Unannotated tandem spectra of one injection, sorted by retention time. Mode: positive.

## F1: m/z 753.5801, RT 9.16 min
107.083 ... 13 | 164.009 ... 14 | 184.072 ... 73 | 184.891 ... 13 | 200.009 ... 12
247.253 ... 12 | 341.310 ... 14 | 346.071 ... 11 | 375.212 ... 11 | 381.295 ... 50
382.300 ... 25 | 389.328 ... 11 | 392.323 ... 28 | 395.235 ... 12 | 395.276 ... 100
396.276 ... 53 | 453.270 ... 12 | 696.508 ... 11

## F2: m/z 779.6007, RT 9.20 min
184.073 ... 60 | 212.162 ... 3 | 381.297 ... 17 | 382.302 ... 8 | 385.235 ... 3
421.293 ... 100 | 421.375 ... 4 | 422.296 ... 26 | 423.298 ... 6 | 423.336 ... 3
597.479 ... 5

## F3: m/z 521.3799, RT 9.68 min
86.095 ... 15 | 124.086 ... 14 | 133.062 ... 14 | 147.041 ... 15 | 217.194 ... 15
221.148 ... 22 | 224.163 ... 14 | 265.276 ... 15 | 313.026 ... 14 | 321.196 ... 16
349.229 ... 14 | 351.213 ... 16 | 377.289 ... 29 | 391.330 ... 14 | 405.296 ... 23
417.320 ... 15 | 422.395 ... 15 | 521.379 ... 100

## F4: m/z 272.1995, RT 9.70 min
95.081 ... 11 | 105.134 ... 11 | 146.056 ... 27 | 147.068 ... 25 | 159.042 ... 12
159.066 ... 11 | 159.099 ... 13 | 160.078 ... 9 | 172.081 ... 9 | 175.062 ... 100
176.071 ... 11 | 186.054 ... 9 | 187.064 ... 10 | 188.073 ... 22 | 189.078 ... 17
200.107 ... 11 | 270.179 ... 9 | 272.199 ... 33

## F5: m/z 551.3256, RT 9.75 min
95.083 ... 6 | 209.081 ... 6 | 223.061 ... 6 | 252.275 ... 12 | 262.253 ... 6
264.268 ... 19 | 265.271 ... 6 | 282.276 ... 6 | 307.254 ... 6 | 355.067 ... 6
355.187 ... 6 | 367.185 ... 6 | 369.211 ... 6 | 385.341 ... 6 | 397.101 ... 6
433.072 ... 6 | 549.369 ... 6 | 551.325 ... 100

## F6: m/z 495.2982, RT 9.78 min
76.909 ... 13 | 121.064 ... 14 | 137.096 ... 14 | 170.199 ... 15 | 197.071 ... 14
198.065 ... 14 | 201.110 ... 12 | 223.200 ... 13 | 228.232 ... 14 | 233.114 ... 14
234.016 ... 15 | 294.978 ... 15 | 319.801 ... 15 | 394.854 ... 14 | 396.373 ... 12
431.303 ... 14 | 493.548 ... 13 | 495.298 ... 100

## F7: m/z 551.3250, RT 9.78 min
91.074 ... 12 | 109.100 ... 12 | 119.058 ... 14 | 124.108 ... 14 | 158.089 ... 17
182.918 ... 13 | 184.065 ... 13 | 251.258 ... 13 | 252.265 ... 13 | 253.266 ... 20
264.266 ... 60 | 279.249 ... 15 | 295.149 ... 12 | 395.300 ... 14 | 510.259 ... 14
533.513 ... 13 | 549.436 ... 17 | 551.321 ... 100

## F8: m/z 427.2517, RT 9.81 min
151.024 ... 14 | 164.985 ... 64 | 165.986 ... 19 | 179.000 ... 100 | 179.998 ... 17
180.982 ... 34 | 182.992 ... 20 | 194.997 ... 31 | 197.013 ... 20 | 198.991 ... 23
210.991 ... 22 | 213.006 ... 24 | 214.984 ... 22 | 215.988 ... 14 | 229.001 ... 34
230.001 ... 16 | 247.063 ... 20 | 427.249 ... 31

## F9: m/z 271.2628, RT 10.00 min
88.983 ... 17 | 104.046 ... 22 | 120.043 ... 28 | 124.084 ... 18 | 130.064 ... 22
139.117 ... 18 | 146.057 ... 34 | 147.064 ... 53 | 149.090 ... 20 | 159.067 ... 50
172.076 ... 71 | 175.061 ... 100 | 175.107 ... 18 | 176.069 ... 19 | 186.052 ... 24
212.063 ... 19 | 228.145 ... 17 | 230.140 ... 17

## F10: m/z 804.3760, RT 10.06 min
84.079 ... 15 | 111.117 ... 17 | 125.003 ... 18 | 184.073 ... 86 | 219.842 ... 14
242.875 ... 16 | 252.975 ... 14 | 260.164 ... 23 | 284.001 ... 23 | 288.102 ... 16
335.226 ... 14 | 415.175 ... 18 | 433.349 ... 14 | 481.336 ... 17 | 567.434 ... 14
662.603 ... 20 | 704.658 ... 16 | 804.373 ... 100

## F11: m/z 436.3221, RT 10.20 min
156.078 ... 5 | 168.082 ... 6 | 192.179 ... 5 | 213.008 ... 5 | 213.101 ... 6
251.163 ... 5 | 255.257 ... 6 | 311.292 ... 6 | 361.305 ... 5 | 380.260 ... 8
385.158 ... 6 | 393.240 ... 5 | 398.219 ... 5 | 416.858 ... 6 | 417.284 ... 8
421.294 ... 10 | 434.343 ... 7 | 436.321 ... 100

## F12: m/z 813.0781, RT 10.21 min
87.045 ... 20 | 115.073 ... 16 | 117.091 ... 65 | 175.135 ... 22 | 184.074 ... 100
186.124 ... 31 | 200.119 ... 17 | 233.174 ... 32 | 243.160 ... 16 | 244.164 ... 51
273.190 ... 29 | 302.199 ... 19 | 615.614 ... 19 | 618.612 ... 24 | 711.643 ... 19
796.666 ... 40 | 798.674 ... 21 | 810.599 ... 20

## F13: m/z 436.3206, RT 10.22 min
95.083 ... 7 | 109.115 ... 8 | 165.011 ... 7 | 168.128 ... 7 | 171.093 ... 7
172.071 ... 8 | 181.984 ... 7 | 184.076 ... 7 | 247.241 ... 7 | 321.146 ... 7
346.326 ... 7 | 379.096 ... 8 | 381.262 ... 8 | 395.340 ... 7 | 415.369 ... 8
434.345 ... 9 | 434.385 ... 7 | 436.319 ... 100

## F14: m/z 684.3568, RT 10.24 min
116.113 ... 7 | 120.966 ... 11 | 146.057 ... 6 | 164.007 ... 11 | 170.080 ... 8
203.128 ... 6 | 231.158 ... 6 | 276.853 ... 6 | 349.240 ... 6 | 427.345 ... 7
459.262 ... 8 | 475.285 ... 7 | 477.024 ... 6 | 479.193 ... 6 | 523.470 ... 8
563.086 ... 7 | 572.231 ... 6 | 684.354 ... 100

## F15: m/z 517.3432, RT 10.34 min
95.083 ... 6 | 171.009 ... 7 | 193.117 ... 6 | 251.047 ... 31 | 276.826 ... 7
293.079 ... 7 | 307.109 ... 100 | 308.111 ... 15 | 309.098 ... 10 | 363.172 ... 85
364.175 ... 27 | 365.165 ... 6 | 419.232 ... 13 | 477.311 ... 9 | 501.308 ... 10
515.353 ... 27 | 515.415 ... 8 | 517.339 ... 9

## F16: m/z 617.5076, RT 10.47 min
168.980 ... 44 | 169.161 ... 46 | 226.096 ... 58 | 240.252 ... 46 | 262.262 ... 46
268.258 ... 45 | 338.258 ... 44 | 352.957 ... 49 | 445.391 ... 51 | 477.982 ... 72
539.999 ... 41 | 558.011 ... 84 | 559.508 ... 46 | 573.359 ... 44 | 615.404 ... 47
615.579 ... 67 | 617.501 ... 58 | 617.508 ... 100

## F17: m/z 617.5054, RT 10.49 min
87.041 ... 53 | 91.050 ... 54 | 125.991 ... 61 | 206.962 ... 61 | 243.287 ... 64
273.251 ... 75 | 289.940 ... 57 | 331.959 ... 69 | 340.389 ... 56 | 351.953 ... 53
390.030 ... 47 | 455.989 ... 46 | 475.997 ... 48 | 523.428 ... 55 | 540.010 ... 76
558.013 ... 100 | 615.631 ... 49 | 617.501 ... 81

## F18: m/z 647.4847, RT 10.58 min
113.132 ... 14 | 136.111 ... 14 | 167.076 ... 17 | 196.129 ... 14 | 209.190 ... 14
253.266 ... 12 | 258.148 ... 11 | 262.253 ... 34 | 263.257 ... 12 | 264.268 ... 100
282.277 ... 20 | 335.224 ... 16 | 423.271 ... 13 | 531.243 ... 22 | 584.431 ... 12
605.234 ... 11 | 631.610 ... 12 | 647.475 ... 36

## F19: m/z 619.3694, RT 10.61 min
184.895 ... 14 | 264.267 ... 37 | 265.946 ... 12 | 275.031 ... 12 | 290.923 ... 13
294.757 ... 12 | 333.948 ... 16 | 457.971 ... 13 | 475.993 ... 13 | 477.999 ... 29
540.005 ... 100 | 541.000 ... 12 | 558.023 ... 37 | 574.385 ... 13 | 597.314 ... 15
617.399 ... 14 | 617.490 ... 16 | 619.367 ... 44

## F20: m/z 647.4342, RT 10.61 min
109.100 ... 13 | 111.115 ... 14 | 177.168 ... 18 | 179.142 ... 12 | 243.213 ... 13
252.268 ... 20 | 262.252 ... 27 | 264.267 ... 100 | 264.735 ... 14 | 265.274 ... 21
281.267 ... 14 | 300.284 ... 23 | 314.295 ... 14 | 549.495 ... 13 | 591.343 ... 14
592.465 ... 15 | 645.493 ... 19 | 647.426 ... 40

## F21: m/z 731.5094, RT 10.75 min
87.043 ... 14 | 99.079 ... 14 | 110.074 ... 11 | 115.072 ... 12 | 145.086 ... 11
157.122 ... 42 | 177.123 ... 12 | 184.073 ... 100 | 206.137 ... 16 | 213.182 ... 11
279.270 ... 11 | 589.516 ... 30 | 591.526 ... 12 | 592.527 ... 16 | 607.555 ... 11
630.372 ... 11 | 715.598 ... 11 | 729.652 ... 17

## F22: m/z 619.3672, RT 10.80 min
148.969 ... 26 | 204.982 ... 25 | 212.921 ... 27 | 261.825 ... 24 | 264.268 ... 52
282.277 ... 56 | 289.939 ... 38 | 334.314 ... 26 | 373.960 ... 26 | 415.981 ... 25
475.990 ... 33 | 477.999 ... 34 | 540.006 ... 75 | 558.014 ... 30 | 573.360 ... 26
616.589 ... 34 | 617.568 ... 35 | 619.367 ... 100

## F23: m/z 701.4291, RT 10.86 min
86.092 ... 10 | 87.043 ... 11 | 109.098 ... 5 | 121.097 ... 6 | 135.116 ... 5
178.119 ... 6 | 184.072 ... 79 | 185.075 ... 9 | 200.121 ... 5 | 203.127 ... 8
206.136 ... 9 | 264.269 ... 17 | 265.272 ... 12 | 297.297 ... 5 | 603.538 ... 7
605.563 ... 6 | 698.493 ... 8 | 701.431 ... 100

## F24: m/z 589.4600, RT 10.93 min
162.904 ... 16 | 181.089 ... 14 | 233.169 ... 17 | 239.236 ... 12 | 246.104 ... 12
249.157 ... 17 | 264.270 ... 21 | 309.326 ... 14 | 310.308 ... 24 | 313.200 ... 14
321.292 ... 16 | 349.206 ... 14 | 370.215 ... 18 | 425.334 ... 15 | 431.373 ... 14
547.352 ... 17 | 587.227 ... 12 | 587.553 ... 100

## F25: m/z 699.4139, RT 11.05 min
113.134 ... 8 | 115.072 ... 10 | 184.073 ... 22 | 186.121 ... 11 | 200.124 ... 8
209.072 ... 8 | 214.155 ... 10 | 233.172 ... 9 | 264.268 ... 12 | 364.288 ... 8
442.287 ... 8 | 502.502 ... 8 | 531.343 ... 8 | 561.485 ... 12 | 599.504 ... 8
645.367 ... 9 | 646.380 ... 9 | 699.411 ... 100

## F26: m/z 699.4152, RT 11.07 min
87.039 ... 11 | 125.000 ... 14 | 144.089 ... 13 | 184.073 ... 45 | 264.269 ... 15
299.226 ... 12 | 329.157 ... 12 | 353.233 ... 13 | 414.749 ... 11 | 510.312 ... 15
530.445 ... 14 | 620.453 ... 11 | 621.355 ... 11 | 640.543 ... 14 | 641.497 ... 16
696.639 ... 13 | 697.641 ... 13 | 699.417 ... 100

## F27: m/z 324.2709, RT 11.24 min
85.906 ... 11 | 98.943 ... 9 | 99.010 ... 9 | 100.114 ... 8 | 112.021 ... 20
114.038 ... 12 | 120.042 ... 8 | 141.060 ... 8 | 145.016 ... 11 | 159.067 ... 9
172.074 ... 9 | 173.082 ... 9 | 180.047 ... 8 | 186.091 ... 8 | 210.121 ... 9
220.143 ... 9 | 267.107 ... 9 | 324.272 ... 100

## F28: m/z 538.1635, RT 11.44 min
120.089 ... 15 | 149.043 ... 27 | 227.036 ... 17 | 250.248 ... 22 | 262.261 ... 24
264.268 ... 36 | 281.052 ... 18 | 281.294 ... 23 | 282.280 ... 100 | 283.278 ... 15
299.063 ... 54 | 299.306 ... 22 | 300.065 ... 26 | 301.058 ... 20 | 311.291 ... 16
318.801 ... 15 | 344.975 ... 20 | 345.978 ... 16

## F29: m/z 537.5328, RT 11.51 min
91.057 ... 13 | 147.063 ... 12 | 149.044 ... 12 | 208.845 ... 12 | 231.091 ... 13
239.156 ... 12 | 262.250 ... 31 | 264.265 ... 12 | 280.270 ... 13 | 281.294 ... 24
282.278 ... 100 | 283.281 ... 31 | 299.063 ... 13 | 302.305 ... 12 | 327.968 ... 14
363.791 ... 13 | 426.798 ... 12 | 515.245 ... 12

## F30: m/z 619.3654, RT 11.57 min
81.066 ... 25 | 87.045 ... 31 | 117.093 ... 29 | 125.989 ... 24 | 139.072 ... 24
162.055 ... 25 | 262.261 ... 27 | 351.964 ... 25 | 355.161 ... 24 | 393.986 ... 44
413.980 ... 30 | 477.991 ... 50 | 493.268 ... 25 | 540.012 ... 92 | 574.364 ... 27
616.502 ... 27 | 617.483 ... 25 | 619.364 ... 100

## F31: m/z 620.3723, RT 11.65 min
158.975 ... 33 | 217.031 ... 35 | 250.219 ... 39 | 264.264 ... 32 | 265.268 ... 31
312.946 ... 35 | 331.958 ... 33 | 353.126 ... 35 | 414.973 ... 32 | 477.984 ... 51
478.996 ... 35 | 540.003 ... 100 | 541.000 ... 44 | 558.021 ... 45 | 603.025 ... 34
617.378 ... 32 | 618.605 ... 81 | 620.365 ... 81

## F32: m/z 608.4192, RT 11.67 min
87.040 ... 9 | 113.130 ... 8 | 178.124 ... 8 | 243.290 ... 9 | 264.265 ... 8
282.271 ... 8 | 283.303 ... 8 | 313.268 ... 10 | 334.023 ... 8 | 339.286 ... 10
341.200 ... 8 | 476.326 ... 8 | 550.336 ... 8 | 605.378 ... 8 | 606.129 ... 9
606.628 ... 10 | 606.702 ... 8 | 608.421 ... 100

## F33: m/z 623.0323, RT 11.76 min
204.968 ... 22 | 247.932 ... 21 | 264.267 ... 40 | 265.265 ... 22 | 329.043 ... 23
331.937 ... 20 | 349.961 ... 21 | 394.088 ... 24 | 411.974 ... 21 | 477.982 ... 43
496.328 ... 20 | 540.007 ... 59 | 558.014 ... 27 | 573.362 ... 25 | 574.593 ... 20
620.366 ... 100 | 621.524 ... 22 | 623.030 ... 61

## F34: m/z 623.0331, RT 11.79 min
125.020 ... 27 | 125.996 ... 24 | 253.136 ... 25 | 264.266 ... 27 | 271.936 ... 23
290.024 ... 23 | 373.973 ... 26 | 476.017 ... 31 | 477.989 ... 44 | 478.975 ... 24
495.994 ... 24 | 540.005 ... 100 | 541.010 ... 29 | 558.019 ... 25 | 619.358 ... 32
620.365 ... 61 | 621.142 ... 27 | 623.031 ... 97

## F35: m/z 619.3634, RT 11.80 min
90.974 ... 18 | 127.989 ... 21 | 197.112 ... 20 | 204.970 ... 18 | 333.944 ... 19
352.953 ... 20 | 371.241 ... 23 | 393.969 ... 25 | 393.975 ... 20 | 413.977 ... 29
455.987 ... 21 | 477.991 ... 33 | 539.997 ... 34 | 541.010 ... 28 | 558.018 ... 30
559.008 ... 18 | 586.498 ... 20 | 619.364 ... 100

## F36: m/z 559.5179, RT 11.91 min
99.080 ... 12 | 147.085 ... 12 | 176.061 ... 11 | 299.308 ... 12 | 322.359 ... 14
327.339 ... 12 | 377.202 ... 12 | 457.296 ... 11 | 461.275 ... 14 | 472.274 ... 11
491.138 ... 12 | 495.292 ... 12 | 515.323 ... 27 | 520.163 ... 13 | 533.315 ... 12
541.051 ... 11 | 551.962 ... 11 | 559.515 ... 100

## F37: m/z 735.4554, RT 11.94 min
120.965 ... 28 | 133.081 ... 18 | 184.072 ... 81 | 198.987 ... 15 | 225.114 ... 16
239.233 ... 16 | 266.260 ... 14 | 288.196 ... 16 | 291.211 ... 17 | 483.511 ... 15
497.302 ... 15 | 575.511 ... 20 | 597.475 ... 24 | 615.478 ... 14 | 693.029 ... 14
695.457 ... 19 | 731.472 ... 15 | 735.450 ... 100

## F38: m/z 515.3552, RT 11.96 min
109.103 ... 16 | 133.088 ... 16 | 184.884 ... 12 | 218.874 ... 12 | 246.236 ... 12
257.268 ... 13 | 260.168 ... 12 | 273.950 ... 14 | 321.988 ... 12 | 326.811 ... 13
337.809 ... 13 | 381.807 ... 23 | 430.986 ... 13 | 469.321 ... 12 | 473.294 ... 11
512.476 ... 12 | 513.415 ... 11 | 515.356 ... 100

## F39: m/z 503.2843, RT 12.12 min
122.083 ... 11 | 150.874 ... 12 | 200.059 ... 9 | 260.160 ... 10 | 309.089 ... 10
358.193 ... 10 | 399.243 ... 18 | 399.293 ... 10 | 401.226 ... 11 | 411.274 ... 11
417.998 ... 16 | 429.300 ... 11 | 456.470 ... 9 | 457.270 ... 22 | 500.511 ... 11
501.336 ... 11 | 501.414 ... 20 | 503.283 ... 100

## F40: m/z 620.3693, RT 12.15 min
166.098 ... 31 | 223.126 ... 36 | 251.129 ... 41 | 254.279 ... 32 | 301.090 ... 34
309.277 ... 33 | 352.952 ... 35 | 393.999 ... 34 | 399.990 ... 31 | 433.987 ... 42
451.326 ... 31 | 496.000 ... 43 | 527.346 ... 31 | 536.004 ... 38 | 540.005 ... 100
558.017 ... 40 | 574.359 ... 32 | 620.364 ... 90

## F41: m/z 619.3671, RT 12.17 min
109.100 ... 38 | 158.980 ... 47 | 262.250 ... 31 | 264.256 ... 40 | 269.945 ... 34
329.956 ... 32 | 331.952 ... 32 | 338.346 ... 36 | 351.988 ... 40 | 354.233 ... 34
411.970 ... 31 | 477.988 ... 49 | 540.006 ... 100 | 553.332 ... 37 | 616.582 ... 47
617.419 ... 35 | 617.595 ... 36 | 619.372 ... 61

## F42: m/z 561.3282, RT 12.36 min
179.068 ... 13 | 216.917 ... 11 | 254.975 ... 12 | 282.273 ... 17 | 283.274 ... 13
336.805 ... 13 | 493.039 ... 13 | 505.999 ... 11 | 513.467 ... 12 | 515.318 ... 15
515.350 ... 19 | 527.795 ... 11 | 558.352 ... 11 | 558.526 ... 14 | 559.382 ... 63
559.519 ... 33 | 559.673 ... 13 | 561.323 ... 100

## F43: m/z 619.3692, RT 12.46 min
87.041 ... 32 | 117.086 ... 27 | 184.962 ... 27 | 228.987 ... 33 | 291.948 ... 30
338.339 ... 27 | 351.953 ... 37 | 399.724 ... 31 | 455.991 ... 43 | 476.063 ... 35
494.006 ... 28 | 540.000 ... 71 | 560.502 ... 43 | 561.510 ... 38 | 565.887 ... 28
573.357 ... 46 | 574.357 ... 36 | 619.363 ... 100

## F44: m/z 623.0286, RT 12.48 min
139.115 ... 45 | 186.968 ... 36 | 208.928 ... 31 | 291.794 ... 41 | 291.951 ... 33
326.994 ... 35 | 331.952 ... 42 | 393.971 ... 46 | 475.991 ... 71 | 490.297 ... 31
539.999 ... 45 | 541.003 ... 43 | 583.326 ... 31 | 619.362 ... 61 | 619.430 ... 48
620.374 ... 37 | 621.366 ... 72 | 623.034 ... 100

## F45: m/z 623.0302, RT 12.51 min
98.060 ... 32 | 115.964 ... 33 | 117.094 ... 50 | 175.131 ... 34 | 216.922 ... 35
264.269 ... 64 | 396.986 ... 35 | 403.153 ... 53 | 409.335 ... 34 | 555.559 ... 34
560.508 ... 62 | 619.363 ... 43 | 619.603 ... 66 | 620.372 ... 44 | 620.503 ... 33
621.192 ... 31 | 621.382 ... 59 | 623.031 ... 100

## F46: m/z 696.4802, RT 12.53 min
90.976 ... 9 | 179.113 ... 11 | 180.900 ... 9 | 215.172 ... 10 | 264.259 ... 9
311.295 ... 8 | 314.280 ... 9 | 353.799 ... 9 | 375.305 ... 9 | 546.847 ... 13
560.502 ... 100 | 561.507 ... 51 | 561.559 ... 10 | 562.508 ... 16 | 564.281 ... 8
575.365 ... 9 | 582.981 ... 10 | 663.574 ... 8

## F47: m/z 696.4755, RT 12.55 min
95.083 ... 11 | 115.077 ... 10 | 162.995 ... 10 | 184.079 ... 13 | 214.196 ... 11
367.326 ... 10 | 491.693 ... 11 | 560.504 ... 100 | 560.569 ... 13 | 561.506 ... 43
562.506 ... 21 | 577.704 ... 11 | 618.470 ... 11 | 629.510 ... 14 | 630.512 ... 11
662.580 ... 10 | 693.473 ... 16 | 694.632 ... 15

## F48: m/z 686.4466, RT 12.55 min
211.089 ... 7 | 260.174 ... 8 | 304.282 ... 8 | 317.205 ... 10 | 505.350 ... 8
549.494 ... 9 | 550.487 ... 8 | 557.999 ... 10 | 560.498 ... 100 | 561.403 ... 11
561.504 ... 30 | 562.501 ... 14 | 564.521 ... 7 | 589.464 ... 9 | 603.494 ... 11
665.361 ... 8 | 683.372 ... 9 | 683.528 ... 12

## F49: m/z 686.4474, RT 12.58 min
102.125 ... 10 | 155.104 ... 13 | 191.139 ... 13 | 203.128 ... 11 | 205.190 ... 11
214.057 ... 11 | 330.844 ... 11 | 445.270 ... 9 | 546.442 ... 11 | 547.353 ... 10
549.485 ... 18 | 560.502 ... 100 | 560.573 ... 18 | 561.506 ... 26 | 562.601 ... 11
602.537 ... 9 | 643.425 ... 11 | 684.536 ... 10

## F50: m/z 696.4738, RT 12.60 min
117.090 ... 9 | 137.087 ... 12 | 198.223 ... 9 | 203.125 ... 12 | 341.219 ... 9
381.360 ... 9 | 422.351 ... 10 | 471.234 ... 9 | 525.272 ... 10 | 533.326 ... 10
560.503 ... 100 | 561.499 ... 25 | 562.510 ... 18 | 611.000 ... 11 | 675.947 ... 9
678.590 ... 9 | 693.446 ... 9 | 693.465 ... 10

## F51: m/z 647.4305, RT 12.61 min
107.970 ... 7 | 184.203 ... 8 | 188.098 ... 10 | 250.267 ... 7 | 262.247 ... 7
264.169 ... 9 | 264.268 ... 100 | 265.274 ... 14 | 282.278 ... 9 | 392.410 ... 7
399.232 ... 8 | 407.408 ... 7 | 560.507 ... 38 | 561.483 ... 7 | 593.390 ... 8
644.446 ... 8 | 645.523 ... 8 | 647.431 ... 23

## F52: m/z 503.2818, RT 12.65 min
107.984 ... 12 | 111.034 ... 10 | 181.121 ... 9 | 216.922 ... 9 | 217.077 ... 9
283.153 ... 11 | 283.263 ... 10 | 293.209 ... 13 | 312.935 ... 17 | 334.837 ... 9
369.142 ... 9 | 399.235 ... 11 | 443.330 ... 9 | 457.279 ... 9 | 483.428 ... 9
501.353 ... 13 | 501.451 ... 9 | 503.282 ... 100

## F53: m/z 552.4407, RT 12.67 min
74.936 ... 7 | 95.083 ... 8 | 117.088 ... 9 | 162.056 ... 10 | 223.159 ... 7
254.159 ... 10 | 261.169 ... 7 | 283.170 ... 7 | 288.195 ... 100 | 289.142 ... 7
289.198 ... 15 | 290.214 ... 8 | 296.277 ... 9 | 296.328 ... 12 | 458.547 ... 9
472.835 ... 11 | 535.135 ... 7 | 550.624 ... 26

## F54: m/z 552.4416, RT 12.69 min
87.043 ... 7 | 138.925 ... 5 | 162.047 ... 5 | 181.057 ... 6 | 228.136 ... 5
266.276 ... 6 | 271.190 ... 6 | 283.287 ... 5 | 288.196 ... 100 | 289.198 ... 23
289.264 ... 6 | 298.343 ... 8 | 313.322 ... 5 | 315.169 ... 6 | 462.377 ... 5
550.516 ... 5 | 550.628 ... 19 | 550.721 ... 5

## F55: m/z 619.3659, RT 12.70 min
139.009 ... 14 | 140.080 ... 16 | 227.932 ... 16 | 231.996 ... 13 | 290.990 ... 16
411.312 ... 14 | 413.973 ... 14 | 415.998 ... 16 | 421.184 ... 13 | 455.971 ... 14
457.993 ... 16 | 477.997 ... 23 | 540.009 ... 18 | 573.349 ... 13 | 602.035 ... 14
602.620 ... 13 | 616.578 ... 27 | 619.369 ... 100

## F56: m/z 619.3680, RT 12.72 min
82.942 ... 14 | 218.980 ... 14 | 251.214 ... 13 | 269.941 ... 16 | 329.122 ... 16
329.974 ... 16 | 393.966 ... 14 | 415.974 ... 16 | 456.018 ... 13 | 475.994 ... 18
503.404 ... 15 | 513.512 ... 14 | 537.401 ... 14 | 540.002 ... 31 | 540.151 ... 16
540.995 ... 15 | 616.574 ... 13 | 619.366 ... 100

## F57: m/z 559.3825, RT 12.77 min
105.004 ... 11 | 123.043 ... 20 | 188.123 ... 10 | 260.167 ... 21 | 283.080 ... 18
313.144 ... 11 | 345.211 ... 12 | 432.172 ... 15 | 478.164 ... 11 | 498.488 ... 11
513.382 ... 11 | 515.322 ... 18 | 516.333 ... 10 | 541.562 ... 11 | 552.221 ... 15
556.585 ... 16 | 557.590 ... 13 | 559.380 ... 100

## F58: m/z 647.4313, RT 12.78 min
132.104 ... 9 | 142.123 ... 9 | 185.111 ... 8 | 224.233 ... 8 | 252.273 ... 10
253.273 ... 8 | 264.105 ... 9 | 264.270 ... 100 | 265.271 ... 13 | 266.284 ... 8
282.277 ... 43 | 314.207 ... 8 | 368.387 ... 7 | 404.157 ... 7 | 590.354 ... 10
632.652 ... 12 | 645.476 ... 8 | 647.440 ... 38

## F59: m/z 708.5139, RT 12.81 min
175.134 ... 12 | 177.126 ... 12 | 184.071 ... 12 | 439.208 ... 10 | 459.928 ... 10
495.261 ... 76 | 496.267 ... 29 | 551.330 ... 100 | 552.332 ... 41 | 607.391 ... 88
608.394 ... 64 | 609.403 ... 13 | 631.432 ... 12 | 639.493 ... 15 | 663.461 ... 97
664.462 ... 41 | 667.940 ... 12 | 705.474 ... 14

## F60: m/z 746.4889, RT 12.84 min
99.084 ... 15 | 177.136 ... 14 | 184.072 ... 13 | 186.126 ... 14 | 439.212 ... 17
495.263 ... 52 | 496.272 ... 15 | 551.326 ... 100 | 552.335 ... 26 | 603.534 ... 18
605.543 ... 18 | 607.390 ... 84 | 608.396 ... 50 | 663.458 ... 47 | 664.459 ... 41
685.428 ... 20 | 686.437 ... 16 | 687.722 ... 13

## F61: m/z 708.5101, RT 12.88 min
233.284 ... 6 | 439.198 ... 6 | 440.204 ... 11 | 495.264 ... 46 | 496.268 ... 16
497.295 ... 7 | 548.339 ... 7 | 551.328 ... 86 | 552.327 ... 45 | 571.459 ... 8
606.265 ... 6 | 607.387 ... 100 | 608.393 ... 35 | 609.393 ... 9 | 663.453 ... 80
664.454 ... 31 | 665.442 ... 15 | 687.470 ... 8

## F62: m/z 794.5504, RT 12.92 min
129.066 ... 13 | 130.095 ... 24 | 130.156 ... 100 | 131.160 ... 19 | 132.108 ... 13
136.058 ... 13 | 136.086 ... 13 | 136.940 ... 14 | 184.072 ... 13 | 193.106 ... 15
221.147 ... 12 | 271.193 ... 15 | 288.189 ... 13 | 551.329 ... 14 | 561.507 ... 14
607.392 ... 13 | 661.588 ... 12 | 663.453 ... 21

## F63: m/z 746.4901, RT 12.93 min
83.059 ... 14 | 84.043 ... 12 | 87.053 ... 24 | 313.199 ... 11 | 380.010 ... 10
439.199 ... 17 | 495.265 ... 36 | 496.272 ... 19 | 551.331 ... 60 | 552.336 ... 34
605.556 ... 16 | 607.388 ... 100 | 608.393 ... 50 | 663.454 ... 89 | 663.536 ... 15
664.456 ... 61 | 685.435 ... 27 | 686.438 ... 29

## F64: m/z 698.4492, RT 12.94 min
88.044 ... 62 | 93.867 ... 67 | 113.060 ... 56 | 117.096 ... 73 | 157.115 ... 71
169.153 ... 56 | 197.196 ... 73 | 200.130 ... 75 | 390.250 ... 60 | 416.752 ... 55
487.321 ... 54 | 552.359 ... 55 | 560.502 ... 100 | 562.534 ... 56 | 608.395 ... 60
664.461 ... 57 | 670.915 ... 77 | 695.621 ... 58

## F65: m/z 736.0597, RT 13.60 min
103.999 ... 7 | 115.039 ... 12 | 177.001 ... 8 | 214.921 ... 7 | 232.083 ... 7
390.666 ... 7 | 429.950 ... 8 | 472.286 ... 7 | 486.216 ... 8 | 498.327 ... 8
550.454 ... 9 | 563.284 ... 7 | 575.281 ... 7 | 594.358 ... 8 | 638.774 ... 9
643.450 ... 8 | 644.007 ... 100 | 645.009 ... 23

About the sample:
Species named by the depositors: Homo sapiens
Acquired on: maXis
Preparation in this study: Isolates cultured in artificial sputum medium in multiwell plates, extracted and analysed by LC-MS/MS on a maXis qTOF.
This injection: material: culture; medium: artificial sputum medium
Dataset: CF Strains ASM Media
Keywords: Cystic Fibrosis, isolates, pathogen
